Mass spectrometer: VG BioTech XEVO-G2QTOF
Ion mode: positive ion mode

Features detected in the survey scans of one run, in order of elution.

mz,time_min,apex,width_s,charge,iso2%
182.191,12.08,5.4e2,2,-,-
170.097,12.08,5.4e2,2,-,-
233.082,12.08,5.8e2,1,-,-
139.915,12.08,3.3e2,1,-,-
231.097,12.08,4.3e2,1,-,-
271.978,12.09,3.5e2,2,-,-
229.142,12.09,5.5e2,5,-,-
146.984,12.09,4.0e2,1,-,-
149.023,12.09,3.1e2,2,-,-
233.078,12.09,4.0e2,2,-,-
289.148,12.09,3.6e2,1,-,-
251.185,12.09,3.1e2,1,-,-
503.331,12.09,3.1e2,1,-,-
207.159,12.10,3.7e2,1,-,-
368.304,12.10,2.9e2,3,-,-
174.127,12.10,5.9e2,1,-,-
375.211,12.10,6.7e2,2,-,-
215.125,12.10,6.4e2,1,-,-
429.234,12.10,3.6e2,1,-,-
231.101,12.11,4.3e2,2,-,-
391.281,12.11,3.1e2,2,-,-
271.976,12.11,2.9e2,1,-,-
158.096,12.12,4.1e2,2,-,-
171.152,12.12,3.7e2,1,-,-
339.347,12.12,3.8e2,3,-,-
289.143,12.12,3.6e2,2,-,-
233.077,12.12,4.2e2,3,-,-
170.095,12.12,3.7e2,2,-,-
280.097,12.12,2.8e2,2,-,-
429.240,12.13,5.3e2,7,1,-
234.020,12.13,5.1e2,2,-,-
249.207,12.13,3.9e2,2,-,-
229.136,12.13,3.8e2,1,-,-
368.299,12.13,3.5e2,3,-,-
170.096,12.14,4.7e2,3,-,-
289.143,12.14,5.1e2,1,-,-
698.221,12.14,3.7e2,4,1,38
503.342,12.14,2.8e2,1,-,-
231.098,12.15,4.0e2,2,-,-
415.278,12.15,4.0e2,1,-,-
684.199,12.15,2.9e2,3,-,-
229.138,12.15,4.5e2,1,-,-
289.140,12.15,5.0e2,1,-,-
182.191,12.15,4.8e2,5,-,-
196.061,12.15,4.0e2,2,-,-
707.130,12.15,3.0e2,3,1,-
368.305,12.15,2.8e2,2,-,-
375.217,12.16,5.8e2,1,-,-
289.143,12.16,3.9e2,1,-,-
706.124,12.16,3.4e2,2,-,-
591.385,12.16,2.8e2,1,-,-
173.078,12.17,3.1e2,1,-,-
196.065,12.17,4.7e2,1,-,-
422.303,12.17,2.7e2,3,-,-
273.171,12.17,5.1e2,1,-,-
233.079,12.17,6.6e2,1,-,-
139.915,12.17,3.9e2,7,-,-
706.133,12.17,3.5e2,2,-,-
104.107,12.18,3.6e2,1,-,-
146.980,12.18,6.4e2,3,-,-
684.209,12.18,2.8e2,2,-,-
289.137,12.19,4.2e2,1,-,-
229.142,12.19,6.6e2,3,-,-
171.152,12.19,4.8e2,1,-,-
158.098,12.19,3.1e2,1,-,-
231.101,12.19,4.9e2,2,-,-
705.141,12.19,3.0e2,2,-,-
249.205,12.20,3.1e2,1,-,-
234.020,12.20,4.8e2,5,-,-
187.126,12.20,3.0e2,2,-,-
262.182,12.21,2.8e2,1,-,-
234.017,12.21,5.0e2,1,-,-
245.113,12.21,5.8e2,1,-,-
173.079,12.21,2.7e2,1,-,-
231.097,12.22,3.6e2,1,-,-
229.141,12.22,6.6e2,1,-,-
422.296,12.22,3.1e2,3,-,-
338.344,12.22,4.9e2,1,-,-
112.090,12.22,3.5e2,0,-,-
503.332,12.23,3.1e2,1,-,-
429.239,12.23,5.9e2,5,-,-
130.159,12.23,3.9e2,1,-,-
271.975,12.23,3.2e2,3,-,-
234.018,12.24,4.4e2,0,-,-
391.283,12.24,3.2e2,3,-,-
338.345,12.24,3.9e2,4,-,-
171.146,12.24,3.6e2,2,-,-
139.914,12.24,3.1e2,4,-,-
217.107,12.25,4.9e2,2,-,-
182.189,12.25,4.3e2,2,-,-
104.107,12.27,4.0e2,2,-,-
249.206,12.27,4.3e2,3,-,-
368.300,12.28,5.0e2,5,-,-
375.219,12.28,5.1e2,1,-,-
102.128,12.28,3.6e2,3,-,-
146.983,12.29,4.2e2,1,-,-
289.146,12.29,3.3e2,1,-,-
171.150,12.29,4.9e2,5,-,-
233.080,12.30,4.8e2,3,-,-
359.242,12.30,4.7e2,1,-,-
112.087,12.30,4.6e2,3,-,-
104.106,12.30,2.8e2,2,-,-
234.016,12.30,4.5e2,2,-,-
196.063,12.31,3.0e2,3,-,-
610.191,12.31,3.0e2,1,-,-
122.924,12.31,2.8e2,1,-,-
103.956,12.31,2.8e2,2,-,-
234.020,12.31,4.8e2,5,-,-
338.345,12.32,2.9e2,1,-,-
249.205,12.32,4.6e2,2,-,-
139.914,12.32,3.2e2,1,-,-
429.239,12.32,5.5e2,4,-,-
217.102,12.32,3.7e2,0,-,-
130.159,12.33,3.5e2,3,-,-
104.108,12.33,3.8e2,1,-,-
611.198,12.33,3.4e2,1,-,-
612.186,12.33,3.1e2,1,-,-
171.149,12.33,3.7e2,3,-,-
279.090,12.34,5.8e2,1,-,-
182.191,12.34,4.5e2,2,-,-
612.177,12.35,4.8e2,1,-,-
611.184,12.35,6.7e2,3,-,-
170.099,12.35,3.8e2,1,-,-
171.147,12.36,3.4e2,1,-,-
613.186,12.36,3.4e2,1,-,-
122.924,12.36,2.9e2,2,-,-
633.111,12.36,5.9e2,2,-,-
625.206,12.36,4.5e2,1,-,-
375.210,12.36,6.6e2,1,-,-
182.189,12.36,3.7e2,1,-,-
217.107,12.37,4.7e2,2,-,-
271.977,12.37,3.0e2,3,-,-
196.064,12.37,2.8e2,1,-,-
626.198,12.37,4.7e2,4,-,-
234.022,12.37,4.9e2,2,-,-
104.107,12.37,4.5e2,2,-,-
170.097,12.37,4.3e2,4,-,-
626.211,12.37,2.8e2,1,-,-
632.113,12.37,6.8e2,1,-,-
233.078,12.37,5.7e2,2,-,-
158.096,12.37,4.0e2,2,-,-
189.055,12.37,2.9e2,1,-,-
173.080,12.37,2.8e2,4,-,-
354.285,12.37,2.9e2,1,-,-
429.244,12.38,5.7e2,2,-,-
612.188,12.38,4.5e2,2,-,-
231.102,12.38,4.3e2,3,-,-
625.195,12.38,3.7e2,2,-,-
611.190,12.38,6.2e2,1,-,-
368.300,12.38,4.1e2,1,-,-
632.128,12.38,3.8e2,2,-,-
422.308,12.38,3.2e2,1,-,-
375.219,12.39,6.2e2,2,-,-
368.306,12.39,3.6e2,1,-,-
409.269,12.39,2.9e2,1,-,-
368.299,12.39,3.3e2,1,-,-
391.284,12.40,3.0e2,1,-,-
217.104,12.40,6.5e2,4,-,-
273.165,12.41,6.0e2,1,-,-
249.207,12.41,3.5e2,2,-,-
207.160,12.41,3.0e2,1,-,-
611.180,12.41,3.6e2,1,-,-
288.166,12.41,2.9e2,1,-,-
229.142,12.42,6.7e2,8,-,-
614.485,12.42,2.8e2,0,-,-
289.141,12.42,4.6e2,2,-,-
368.296,12.42,3.8e2,1,-,-
251.187,12.42,2.9e2,1,-,-
170.098,12.43,3.3e2,2,-,-
429.238,12.43,6.8e2,3,-,-
139.915,12.43,4.8e2,2,-,-
112.088,12.43,4.6e2,1,-,-
422.304,12.44,3.1e2,1,-,-
233.077,12.44,5.4e2,1,-,-
234.017,12.44,4.1e2,1,-,-
231.101,12.44,3.8e2,1,-,-
146.981,12.45,5.6e2,2,-,-
429.247,12.45,4.4e2,1,-,-
249.206,12.45,3.1e2,2,-,-
271.978,12.45,2.8e2,1,-,-
234.027,12.45,2.8e2,1,-,-
233.080,12.45,5.5e2,1,-,-
171.150,12.45,4.9e2,4,-,-
271.197,12.45,4.4e2,1,-,-
173.081,12.46,3.2e2,1,-,-
112.083,12.46,3.7e2,1,-,-
182.191,12.46,3.9e2,2,-,-
130.159,12.46,3.0e2,0,-,-
146.985,12.46,3.2e2,2,-,-
371.255,12.46,2.9e2,1,-,-
368.302,12.47,3.7e2,3,-,-
102.128,12.47,3.5e2,1,-,-
174.128,12.48,4.8e2,5,-,-
429.239,12.48,6.3e2,7,1,-
249.209,12.48,3.8e2,2,-,-
232.012,12.48,2.8e2,1,-,-
234.020,12.48,3.9e2,1,-,-
103.956,12.49,3.1e2,1,-,-
170.096,12.49,4.5e2,1,-,-
233.079,12.49,5.5e2,3,-,-
217.107,12.49,5.0e2,1,-,-
368.300,12.49,4.7e2,3,-,-
232.015,12.49,2.9e2,1,-,-
338.341,12.50,2.7e2,1,-,-
196.065,12.50,3.7e2,2,-,-
413.267,12.50,3.0e2,1,-,-
591.388,12.51,3.0e2,1,-,-
158.099,12.51,3.3e2,2,-,-
375.217,12.52,6.8e2,1,-,-
139.915,12.52,5.1e2,1,-,-
249.208,12.52,4.9e2,1,-,-
112.087,12.52,4.5e2,1,-,-
217.105,12.52,5.9e2,3,-,-
234.020,12.52,5.2e2,2,-,-
289.138,12.52,5.0e2,1,-,-
422.302,12.53,3.6e2,4,-,-
122.924,12.53,2.8e2,3,-,-
171.150,12.53,5.1e2,3,-,-
173.078,12.53,3.1e2,4,-,-
170.097,12.54,4.3e2,2,-,-
280.249,12.55,2.9e2,0,-,-
158.096,12.55,3.3e2,2,-,-
375.212,12.55,6.2e2,4,-,-
112.089,12.55,4.2e2,0,-,-
338.339,12.55,3.0e2,1,-,-
289.136,12.56,3.2e2,1,-,-
231.104,12.57,3.9e2,0,-,-
465.332,12.57,3.2e2,1,-,-
236.028,12.57,5.8e2,1,-,-
130.159,12.57,4.3e2,3,-,-
368.300,12.57,3.7e2,1,-,-
105.953,12.58,4.9e2,2,-,-
174.127,12.58,5.6e2,3,-,-
145.984,12.58,3.6e2,1,-,-
289.141,12.58,3.9e2,2,-,-
290.071,12.58,2.8e2,1,-,-
192.987,12.59,3.6e2,2,-,-
238.025,12.59,2.9e2,3,-,-
422.307,12.59,2.9e2,1,-,-
236.026,12.59,5.5e2,0,-,-
289.143,12.59,3.5e2,3,-,-
170.098,12.60,3.4e2,3,-,-
485.304,12.60,5.1e2,1,1,-
236.029,12.60,4.7e2,1,-,-
249.203,12.60,2.8e2,1,-,-
158.094,12.60,3.8e2,1,-,-
174.126,12.61,3.5e2,2,-,-
206.886,12.61,2.9e2,1,-,-
429.240,12.61,4.9e2,2,-,-
368.299,12.61,4.2e2,1,-,-
171.149,12.61,4.6e2,2,-,-
217.106,12.61,5.1e2,2,-,-
171.152,12.61,3.4e2,1,-,-
245.113,12.62,5.8e2,2,-,-
236.032,12.62,3.6e2,1,-,-
359.243,12.62,3.1e2,2,-,-
104.106,12.63,4.5e2,1,1,-
257.135,12.63,3.0e2,1,-,-
413.266,12.63,3.3e2,1,-,-
190.991,12.64,3.3e2,1,-,-
359.241,12.64,3.6e2,1,-,-
102.128,12.65,4.0e2,2,-,-
231.106,12.65,2.8e2,1,-,-
190.909,12.65,2.8e2,1,-,-
124.087,12.65,3.1e2,1,-,-
359.238,12.66,3.2e2,1,-,-
217.105,12.66,4.4e2,1,-,-
229.140,12.67,5.4e2,1,-,-
102.126,12.67,3.2e2,1,-,-
215.126,12.67,4.7e2,1,-,-
234.020,12.68,3.5e2,2,-,-
187.126,12.68,2.8e2,1,-,-
231.102,12.68,4.1e2,2,-,-
190.912,12.69,4.9e2,2,-,-
171.152,12.69,3.5e2,2,-,-
510.790,12.70,2.8e2,1,-,-
249.208,12.70,3.1e2,1,-,-
233.078,12.70,4.2e2,4,-,-
375.214,12.71,5.4e2,3,-,-
280.252,12.71,2.9e2,1,-,-
231.100,12.71,3.2e2,1,-,-
174.128,12.71,4.4e2,1,-,-
158.097,12.71,3.1e2,3,-,-
139.916,12.72,4.3e2,1,-,-
245.115,12.73,6.3e2,4,-,-
238.199,12.73,3.0e2,1,-,-
422.301,12.73,2.8e2,1,-,-
231.098,12.73,3.7e2,1,-,-
170.096,12.73,3.9e2,1,-,-
249.207,12.74,5.6e2,3,-,-
231.103,12.74,2.8e2,1,-,-
174.128,12.74,4.3e2,3,-,-
251.185,12.74,2.8e2,1,-,-
289.143,12.74,3.9e2,3,-,-
171.149,12.74,3.4e2,2,-,-
273.169,12.75,5.1e2,2,-,-
280.249,12.75,4.2e2,2,-,-
694.489,12.75,3.6e2,1,1,-
215.125,12.75,3.3e2,1,-,-
750.522,12.75,2.7e2,3,-,-
234.016,12.75,3.6e2,1,-,-
368.305,12.75,6.5e2,1,-,-
701.416,12.75,2.8e2,1,-,-
290.848,12.76,6.4e2,3,-,-
271.185,12.76,4.5e2,1,-,-
258.900,12.76,3.1e2,1,-,-
408.360,12.76,2.9e2,1,-,-
190.913,12.76,5.7e2,1,-,-
231.098,12.76,3.8e2,1,-,-
287.161,12.76,6.1e2,1,-,-
223.876,12.76,3.0e2,1,-,-
207.158,12.76,2.8e2,1,-,-
190.910,12.77,4.2e2,0,-,-
249.206,12.77,5.7e2,2,-,-
408.373,12.77,2.8e2,1,-,-
284.911,12.77,6.9e2,0,-,-
190.977,12.77,6.2e2,1,-,-
103.956,12.78,6.0e2,1,-,-
172.987,12.78,5.6e2,0,-,-
132.531,12.78,5.3e2,2,-,-
159.007,12.78,4.2e2,1,-,-
105.954,12.78,3.7e2,0,-,-
167.011,12.78,3.5e2,1,-,-
186.015,12.78,3.4e2,0,-,-
226.012,12.78,5.9e2,1,-,-
147.951,12.78,5.2e2,1,-,-
101.964,12.78,4.3e2,1,-,-
158.096,12.78,4.3e2,3,-,-
453.789,12.78,2.9e2,1,-,-
151.035,12.78,5.1e2,1,-,-
381.080,12.78,3.4e2,1,-,-
125.971,12.78,5.2e2,1,-,-
195.123,12.78,4.5e2,1,-,-
494.820,12.78,4.1e2,1,-,-
300.894,12.78,6.8e2,1,-,-
186.021,12.78,2.9e2,1,-,-
332.911,12.78,2.9e2,1,-,-
315.929,12.79,3.9e2,1,-,-
345.915,12.79,3.5e2,1,-,-
303.896,12.79,6.1e2,1,-,-
172.986,12.79,5.1e2,1,-,-
221.995,12.79,3.2e2,1,-,-
249.004,12.79,3.0e2,1,-,-
244.024,12.79,6.1e2,1,-,-
125.986,12.79,5.3e2,1,-,-
116.070,12.79,4.6e2,1,-,-
265.890,12.79,4.3e2,1,-,-
263.898,12.79,3.9e2,1,-,-
100.013,12.79,3.4e2,1,-,-
341.926,12.79,3.1e2,2,-,-
204.994,12.79,2.7e2,1,-,-
147.076,12.79,6.7e2,1,-,-
202.997,12.79,5.6e2,1,-,-
273.892,12.79,4.5e2,1,-,-
408.814,12.79,4.1e2,0,-,-
102.034,12.79,3.7e2,1,-,-
301.901,12.79,3.5e2,1,-,-
113.518,12.79,3.5e2,1,-,-
288.894,12.79,3.4e2,1,-,-
308.887,12.79,5.0e2,1,-,-
274.901,12.79,3.7e2,1,-,-
153.997,12.79,3.4e2,1,-,-
196.995,12.79,3.1e2,2,-,-
167.013,12.80,5.2e2,1,-,-
354.931,12.80,4.3e2,2,-,-
127.967,12.80,3.9e2,2,-,-
125.967,12.80,3.6e2,2,-,-
117.961,12.80,3.3e2,1,-,-
273.898,12.80,4.3e2,1,-,-
278.898,12.80,3.0e2,1,-,-
262.884,12.80,2.8e2,1,-,-
247.947,12.80,2.8e2,1,-,-
149.988,12.80,6.4e2,3,-,-
462.826,12.80,3.0e2,2,-,-
145.976,12.80,3.0e2,1,-,-
159.970,12.80,6.8e2,1,-,-
227.986,12.80,3.3e2,1,-,-
156.968,12.80,5.2e2,1,-,-
145.985,12.80,3.2e2,2,-,-
203.972,12.80,3.2e2,1,-,-
145.930,12.81,6.0e2,4,-,-
301.888,12.81,4.2e2,2,-,-
200.973,12.81,3.2e2,1,-,-
180.966,12.81,3.1e2,1,-,-
202.997,12.81,3.2e2,1,-,-
138.971,12.81,3.1e2,1,-,-
155.995,12.81,2.9e2,1,-,-
158.002,12.81,5.9e2,3,-,-
282.912,12.81,3.5e2,1,-,-
201.006,12.81,3.2e2,1,-,-
142.957,12.81,5.8e2,1,-,-
187.956,12.81,4.7e2,1,-,-
241.886,12.81,4.1e2,2,-,-
299.916,12.81,4.1e2,1,-,-
273.893,12.81,3.9e2,1,-,-
185.984,12.81,3.4e2,1,-,-
170.467,12.81,3.2e2,0,-,-
158.990,12.81,3.2e2,1,-,-
168.000,12.81,2.8e2,1,-,-
108.963,12.81,3.9e2,1,-,-
